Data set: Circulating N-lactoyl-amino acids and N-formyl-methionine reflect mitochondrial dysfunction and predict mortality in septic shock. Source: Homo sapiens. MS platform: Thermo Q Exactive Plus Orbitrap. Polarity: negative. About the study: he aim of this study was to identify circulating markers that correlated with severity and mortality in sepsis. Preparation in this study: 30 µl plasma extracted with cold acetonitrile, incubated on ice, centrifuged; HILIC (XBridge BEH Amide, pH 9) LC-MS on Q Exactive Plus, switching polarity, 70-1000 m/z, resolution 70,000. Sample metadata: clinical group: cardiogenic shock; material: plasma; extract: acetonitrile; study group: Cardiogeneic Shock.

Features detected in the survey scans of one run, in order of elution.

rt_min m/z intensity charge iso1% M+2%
1.45 238.078 8.1e5 - - -
1.45 295.228 6.7e5 - - -
1.45 224.803 5.7e5 - - -
1.45 246.992 5.3e5 - - -
1.45 583.256 4.3e5 - - -
1.45 330.997 4.2e5 - - -
1.45 298.247 2.9e5 - - -
1.45 232.059 2.5e5 - - -
1.45 132.929 2.4e5 - - -
1.45 223.134 1.9e5 - - -
1.45 79.956 1.6e5 - - -
1.45 122.033 1.5e5 - - -
1.47 137.077 7.8e5 - - -
1.47 293.213 7.4e5 1 21 -
1.47 225.957 6.3e5 - - -
1.47 96.960 5.0e5 - - -
1.47 267.197 4.7e5 - - -
1.47 283.155 4.6e5 - - -
1.47 258.044 4.0e5 - - -
1.47 227.956 3.8e5 - - -
1.47 248.012 3.6e5 - - -
1.47 178.087 3.0e5 - - -
1.47 491.044 2.9e5 - - -
1.47 225.060 2.8e5 - - -
1.47 225.149 1.8e5 - - -
1.49 197.082 6.3e5 - - -
1.49 194.015 6.0e5 - - -
1.49 142.051 5.8e5 - - -
1.49 125.900 4.5e5 - - -
1.49 376.097 4.4e5 - - -
1.49 852.611 3.6e5 1 50 -
1.49 467.222 2.7e5 - - -
1.49 219.027 2.5e5 - - -
1.49 291.197 2.3e5 - - -
1.49 149.133 2.1e5 - - -
1.49 225.070 1.7e5 - - -
1.49 329.176 1.3e5 - - -
1.49 285.171 1.1e5 - - -
1.51 241.181 8.6e5 1 28 -
1.51 369.115 8.3e5 1 18 -
